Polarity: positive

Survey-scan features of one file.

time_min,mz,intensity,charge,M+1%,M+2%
11.38,560.383,1.2e2,-,-,-
11.38,561.272,1.0e2,-,-,-
11.40,1051.623,1.2e2,1,63,26
11.40,560.377,1.0e2,1,36,-
11.42,701.374,1.1e2,-,-,-
11.42,522.283,5.9e2,1,32,8
11.51,478.287,1.8e3,1,30,7
11.52,487.244,3.4e2,1,27,-
11.52,333.242,2.0e2,1,30,-
11.52,542.320,1.5e2,-,-,-
11.52,527.239,1.3e2,-,-,-
11.53,522.337,3.2e2,-,-,-
11.53,469.234,1.8e2,1,32,27
11.53,982.537,9.8e1,-,-,-
11.55,1056.632,1.7e2,1,51,25
11.55,529.253,1.0e2,1,38,18
11.56,520.332,3.3e3,1,39,-
11.56,507.272,1.2e2,-,-,-
11.57,335.257,4.7e2,1,25,-
11.59,1051.615,2.2e2,1,72,25
11.61,537.301,7.8e2,1,29,-
11.61,546.353,1.0e2,-,-,-
11.62,261.222,1.5e2,1,24,-
11.62,560.380,1.3e2,1,37,-
11.63,353.266,6.2e2,1,27,-
11.63,532.347,1.4e2,1,32,-
11.68,579.289,2.1e2,1,29,-
11.76,337.273,2.5e2,1,24,-
11.76,597.304,1.5e2,-,-,-
11.77,279.231,3.0e2,1,21,-
11.82,522.282,2.1e2,1,33,-
11.89,496.340,1.9e2,1,28,-
11.96,489.260,1.0e2,-,-,-
11.97,335.256,3.0e2,-,-,-
11.97,433.233,1.4e2,1,23,7
11.99,335.260,2.9e2,-,-,-
12.14,454.290,7.4e2,1,29,-
12.16,277.181,1.3e2,-,-,-
12.19,518.324,1.0e2,1,26,-
12.20,496.334,2.1e3,1,31,7
12.21,518.317,1.1e2,1,26,-
12.21,579.293,1.0e2,1,35,-
12.24,523.357,2.7e2,-,-,-
12.27,522.353,8.7e2,-,-,-
12.50,480.308,1.4e2,1,34,-
12.52,522.354,7.4e2,1,33,-
12.95,509.286,1.0e2,-,-,-
13.00,531.268,1.1e2,1,29,-
13.01,873.519,1.5e2,-,-,-
13.01,531.406,2.5e2,-,-,-
13.02,895.501,3.0e2,1,56,22
13.02,531.402,2.6e2,1,46,-
13.02,711.468,1.8e2,1,50,-
13.02,549.414,1.6e2,1,39,-
13.02,465.217,1.1e2,2,47,-
13.11,545.383,1.0e2,1,46,-
13.12,549.419,1.1e2,-,-,-
13.22,417.239,2.4e2,-,-,-
13.24,457.232,1.8e2,-,-,-
13.26,337.272,6.1e2,1,26,-
13.26,869.494,1.1e2,1,47,-
13.27,435.250,1.4e2,-,-,-
13.27,491.167,1.0e2,1,40,46
13.29,491.173,1.0e2,-,-,-
13.42,336.326,1.2e2,-,-,-
13.56,987.513,1.6e2,-,-,-
13.57,311.253,1.3e3,-,-,-
13.57,893.486,2.2e2,1,52,-
13.57,506.257,1.5e2,-,-,-
13.58,466.263,1.6e2,-,-,-
13.58,302.979,1.4e2,-,-,-
13.59,541.187,1.1e2,-,-,-
13.60,483.273,2.2e2,1,27,7
13.61,465.259,5.9e2,-,-,-
13.61,447.249,4.5e2,-,-,-
13.61,965.537,4.2e2,1,51,17
13.61,312.261,3.7e2,-,-,-
13.61,987.523,1.6e2,1,51,-
13.61,1021.457,1.3e2,1,50,49
13.63,448.254,1.3e2,-,-,-
13.64,505.252,5.6e2,-,-,-
13.65,539.191,2.4e2,-,-,-
13.65,270.096,1.1e2,-,-,-
13.72,417.241,1.2e2,-,-,-
13.73,336.326,2.7e2,-,-,-
13.79,524.373,2.3e2,1,32,8
13.81,524.370,2.3e2,1,31,-
14.07,263.238,1.8e2,1,25,-
14.07,337.274,1.5e2,1,24,-
14.07,355.284,1.0e2,-,-,-
14.12,352.321,3.1e2,1,33,-
14.13,374.304,2.1e2,1,29,-
14.15,279.228,8.5e2,-,-,-
14.15,335.151,3.4e2,1,22,46
14.15,280.235,2.3e2,1,16,-
14.22,549.413,8.2e2,1,37,8
14.22,756.527,3.8e2,1,48,15
14.22,335.257,2.9e2,1,28,-
14.22,742.504,2.0e2,1,50,-
14.22,271.084,1.3e2,1,21,47
14.22,667.383,1.0e2,-,-,-
14.22,733.448,2.9e3,1,41,12
14.22,531.400,1.7e3,1,40,10
14.22,711.466,9.4e2,1,43,14
14.22,497.308,3.4e2,1,34,-
14.22,728.494,3.2e2,1,43,-
14.22,739.423,3.1e2,2,78,-
14.22,693.456,1.8e2,1,40,15
14.22,707.397,1.0e2,1,51,23
14.23,729.492,1.3e2,-,-,-
14.26,813.394,1.5e2,1,50,-
14.26,385.189,1.3e2,1,33,-
14.27,384.190,2.7e2,2,49,-
14.27,352.320,1.3e2,-,-,-
14.28,271.190,1.4e2,-,-,-
14.28,433.241,1.0e2,1,31,-
14.29,337.271,1.3e2,-,-,-
14.29,263.237,1.2e2,1,19,-
14.29,767.389,1.2e2,1,52,55
14.30,599.408,5.3e2,-,-,-
14.30,617.418,4.3e2,1,42,-
14.30,616.409,2.3e2,-,-,-
14.30,615.403,1.8e2,-,-,-
14.30,672.426,1.3e2,-,-,-
14.30,565.399,1.2e2,-,-,-
14.30,603.437,1.1e2,-,-,-
14.31,600.413,2.3e3,1,60,18
14.31,633.413,3.7e2,1,48,-
14.31,583.410,3.5e2,1,49,-
14.31,581.399,1.5e2,1,50,-
14.53,763.465,1.0e2,-,-,-
14.54,763.456,9.8e1,1,56,-
14.54,270.095,1.2e2,-,-,-
14.60,466.263,1.7e2,-,-,-
14.60,256.262,4.9e2,1,25,-
14.61,311.257,2.4e2,1,24,-
14.61,257.269,1.3e2,-,-,-
14.62,448.253,2.0e2,-,-,-
14.63,465.258,6.9e2,-,-,-
14.63,539.191,2.0e2,-,-,-
14.65,737.377,1.6e2,-,-,-
14.65,724.376,1.1e2,1,53,-
14.66,637.302,1.9e3,1,39,10
14.66,659.288,4.9e2,1,33,-
14.66,682.361,3.9e2,1,42,-
14.66,654.330,2.4e2,1,40,-
14.66,1318.663,1.9e2,-,-,-
14.66,738.379,1.6e2,-,-,-
14.66,668.349,1.2e2,-,-,-
14.66,636.297,9.8e1,-,-,-
14.69,731.432,1.1e3,1,46,13
14.69,447.248,7.3e2,-,-,-
14.69,529.387,3.9e2,1,40,12
14.69,726.476,2.3e2,1,43,22
14.70,505.252,4.0e2,1,30,-
14.76,743.434,1.1e2,-,-,-
14.78,673.430,1.1e2,-,-,-
14.81,873.511,1.3e2,1,50,17
14.81,467.272,1.1e2,1,31,-
14.86,283.282,2.4e2,-,-,-
14.87,282.274,7.6e2,-,-,-
14.89,313.271,4.4e2,-,-,-
14.92,314.277,1.2e2,-,-,-
14.95,467.276,1.1e2,-,-,-
14.95,539.199,1.1e2,-,-,-
14.96,354.336,2.1e2,1,26,-
14.98,376.317,2.7e2,1,27,-
14.98,337.167,2.7e2,1,28,46
14.99,829.505,1.4e2,1,44,21
15.00,541.200,2.0e2,-,-,-
15.02,336.325,1.4e2,-,-,-
15.08,735.463,4.0e2,1,52,15
15.13,143.961,1.2e2,-,-,-
15.16,111.015,8.0e2,-,-,-
15.18,507.266,5.8e2,-,-,-
15.18,112.014,4.4e2,-,-,-
15.20,113.014,1.0e2,-,-,-
15.20,100.507,2.2e2,-,-,-
15.20,141.983,1.0e2,-,-,-
15.22,591.257,4.3e2,1,46,-
15.22,139.988,2.1e2,-,-,-
15.24,829.503,2.1e2,1,50,-
15.25,589.243,3.0e2,1,44,-
15.27,508.271,1.6e2,-,-,-
15.27,111.520,1.5e2,-,-,-
15.31,593.270,2.3e3,1,41,11
15.31,423.309,1.4e2,-,-,-
15.31,559.130,1.3e2,1,43,-
15.31,615.255,9.8e1,1,55,-
15.35,529.250,9.8e1,-,-,-
15.36,184.986,1.2e2,-,-,-
15.41,334.309,1.9e2,-,-,-
15.43,733.449,1.3e2,1,39,-
15.48,729.429,1.1e2,1,37,-
15.57,593.276,1.3e2,1,42,-
15.59,600.415,1.6e2,1,53,-
15.59,617.419,1.5e2,1,37,18
15.60,599.407,1.1e2,-,-,-
15.61,313.272,1.0e2,-,-,-
15.68,571.398,2.4e2,1,38,19
15.78,395.220,3.4e2,1,27,48
15.86,711.463,1.9e2,1,48,-
15.94,813.510,2.0e2,1,54,13
15.96,284.287,1.2e3,-,-,-
15.96,285.296,3.4e2,1,14,-
15.99,600.417,2.5e2,1,51,-
15.99,599.404,2.2e2,-,-,-
15.99,617.419,1.5e2,1,48,19
16.01,250.177,1.3e2,-,-,-
16.02,367.280,9.4e2,1,30,-
16.02,349.274,2.6e2,1,34,-
16.02,389.265,1.8e2,-,-,-
16.02,310.729,1.4e2,-,-,-
16.02,332.295,1.1e2,1,27,-
16.02,310.283,2.2e3,-,-,-
16.02,311.304,1.6e3,-,-,-
16.02,293.283,4.1e2,1,22,-
16.02,310.821,3.7e2,-,-,-
16.02,619.610,2.4e2,1,61,25
16.02,311.578,1.1e2,-,-,-
16.02,311.938,1.1e2,-,-,-
16.03,222.146,1.4e2,-,-,-
16.08,580.579,9.8e1,-,-,-
16.17,319.297,6.0e2,-,-,-
16.17,290.209,2.0e2,-,-,-
16.17,338.334,1.3e2,-,-,-
16.18,337.326,6.7e2,-,-,-
16.25,633.150,3.6e2,-,-,-
16.25,634.149,2.4e2,-,-,-
16.25,635.150,1.7e2,1,42,-
16.30,336.325,2.2e2,1,27,-
16.30,607.290,1.7e2,1,43,-
16.41,101.070,1.4e2,-,-,-
16.41,610.184,1.1e2,-,-,-
16.52,324.324,3.5e2,1,27,-
16.65,391.281,5.8e2,-,-,-
16.65,414.268,4.9e2,1,17,-
16.65,803.541,3.8e2,1,48,17
16.65,149.022,1.8e2,-,-,-
16.68,393.295,3.6e2,1,24,-
16.96,957.551,2.1e2,1,58,-
16.99,338.875,2.2e3,-,-,-
16.99,339.271,1.9e3,1,36,-
16.99,340.378,1.6e3,-,-,-
16.99,339.124,1.5e3,-,-,-
16.99,340.024,1.5e3,1,9,-
16.99,321.309,1.1e3,-,-,-
16.99,340.776,1.1e3,-,-,-
16.99,339.649,1.0e3,-,-,-
16.99,677.679,9.4e2,1,25,-
16.99,406.323,8.1e2,1,28,9
16.99,340.166,7.5e2,-,-,-
16.99,341.295,7.1e2,-,-,-
16.99,339.005,7.0e2,2,51,-
16.99,340.922,6.0e2,-,-,-
16.99,341.157,5.7e2,-,-,-
16.99,339.796,3.9e2,-,-,-
16.99,322.317,3.4e2,1,17,-
16.99,697.653,3.0e2,1,48,17
16.99,340.530,2.9e2,2,45,-
16.99,360.324,2.5e2,-,-,-
16.99,341.534,1.9e2,-,-,-
16.99,303.304,1.7e2,1,34,-
16.99,374.301,1.2e2,1,24,-
17.00,338.769,1.5e3,-,-,-
17.00,954.613,2.0e2,1,56,-
17.00,341.672,1.9e2,-,-,-
17.00,340.660,1.5e2,-,-,-
17.01,959.565,1.2e3,1,57,21
17.01,228.195,2.2e2,-,-,-
17.01,649.654,1.2e2,-,-,-
17.01,312.324,6.3e2,1,23,-
17.01,266.172,2.4e2,1,17,-
17.02,250.175,4.7e2,1,19,-
17.06,594.588,1.0e2,-,-,-
17.07,933.516,1.5e2,-,-,-
17.09,441.296,3.2e2,1,32,-
17.10,685.433,4.6e2,1,53,14
17.10,708.510,2.8e2,1,54,-
17.10,419.315,1.9e2,-,-,-
17.10,663.452,1.7e2,1,57,-
17.11,764.532,4.0e2,1,49,-
17.11,763.517,1.9e2,-,-,-
17.11,694.499,1.1e2,-,-,-
17.12,750.520,8.5e2,1,48,16
17.12,742.495,1.1e2,1,61,29
17.12,608.610,1.2e2,-,-,-
17.15,662.649,1.0e2,-,-,-
17.17,608.604,1.2e2,1,54,-
17.17,622.624,1.1e2,-,-,-
17.17,648.634,1.1e2,1,50,-
17.21,594.591,1.1e2,-,-,-
17.24,592.575,1.2e2,-,-,-
17.24,618.588,1.0e2,-,-,-
17.26,580.573,1.1e2,1,52,-
17.29,650.647,1.1e2,-,-,-
17.29,636.635,1.1e2,-,-,-
17.31,646.619,9.9e1,-,-,-
17.32,621.431,4.7e2,1,37,11
17.33,608.613,1.0e2,-,-,-
17.35,606.590,1.2e2,-,-,-
17.36,226.952,1.1e2,-,-,-
17.38,604.576,1.0e2,-,-,-
17.38,578.558,9.8e1,-,-,-
17.39,352.357,1.2e2,1,26,-
17.40,620.607,1.2e2,-,-,-
17.40,632.605,1.0e2,1,63,-
17.44,797.516,4.5e3,1,47,14
17.44,771.463,4.7e2,1,47,15
17.44,792.560,4.0e2,1,58,13
17.44,821.539,3.9e2,1,54,18
17.44,731.432,3.7e2,-,-,-
17.44,865.501,2.9e2,-,-,-
17.44,691.401,2.9e2,-,-,-
17.44,753.404,1.7e2,1,41,16
17.44,613.487,1.6e2,-,-,-
17.44,620.604,1.1e2,-,-,-
17.44,904.518,1.1e2,1,54,-
17.44,813.491,1.0e2,1,50,-
17.45,1021.644,1.6e2,1,60,23
17.45,608.603,1.2e2,-,-,-
17.46,650.645,1.0e2,-,-,-
17.51,622.618,1.1e2,-,-,-
17.52,624.633,1.1e2,-,-,-
17.53,634.619,1.4e2,-,-,-
17.53,632.609,1.0e2,-,-,-
17.58,781.191,1.3e2,1,71,61
17.60,171.184,3.2e2,-,-,-
17.60,100.112,1.7e2,-,-,-
17.61,144.982,3.0e2,-,-,-
17.61,146.981,1.5e2,-,-,-
17.66,158.965,1.7e2,-,-,-
17.67,702.864,1.7e2,-,-,-
17.67,566.887,1.7e2,-,-,-
17.67,770.849,1.7e2,-,-,-
17.67,838.836,1.5e2,-,-,-
17.68,265.964,1.3e2,-,-,-
17.69,226.951,3.6e2,-,-,-
17.69,430.912,2.8e2,-,-,-
17.69,362.925,1.7e2,-,-,-
17.69,498.900,1.5e2,-,-,-
17.69,906.823,1.2e2,1,24,-
17.70,634.875,1.6e2,-,-,-
17.72,634.623,1.0e2,-,-,-
17.72,650.646,9.9e1,-,-,-
17.75,620.605,1.0e2,1,65,-
17.76,622.621,1.0e2,-,-,-
17.78,664.664,9.8e1,-,-,-
17.81,490.814,4.7e2,-,-,-
17.81,449.787,3.2e2,-,-,-
17.82,149.954,2.3e2,-,-,-
17.82,453.785,1.2e2,-,-,-
17.82,102.031,1.1e2,-,-,-
17.83,115.966,1.4e2,-,-,-
17.83,182.968,2.4e2,-,-,-
17.83,243.885,2.3e2,-,-,-
17.83,284.909,1.1e2,-,-,-
17.83,245.877,1.1e2,-,-,-
17.84,242.886,1.1e2,-,-,-
17.87,241.883,4.9e2,-,-,-
17.87,282.911,1.1e2,1,20,-
17.88,213.890,1.1e2,-,-,-
17.88,258.888,1.9e2,-,-,-
17.88,313.815,1.2e2,-,-,-
17.89,242.884,1.1e2,-,-,-
17.92,128.952,1.9e2,-,-,-
17.93,158.961,4.2e2,-,-,-
17.94,110.017,1.6e2,-,-,-
17.94,182.984,1.5e2,-,-,-
17.94,111.979,9.8e1,-,-,-
17.97,130.966,2.7e2,1,11,4
17.97,154.990,1.7e2,-,-,-
17.98,234.948,1.2e2,-,-,-
17.99,193.922,1.0e2,-,-,-
18.09,113.961,5.8e2,1,12,-
18.14,258.884,1.0e2,-,-,-
18.18,141.957,5.9e2,1,12,-
18.18,246.864,1.1e2,1,16,-
18.27,246.863,1.0e2,-,-,-
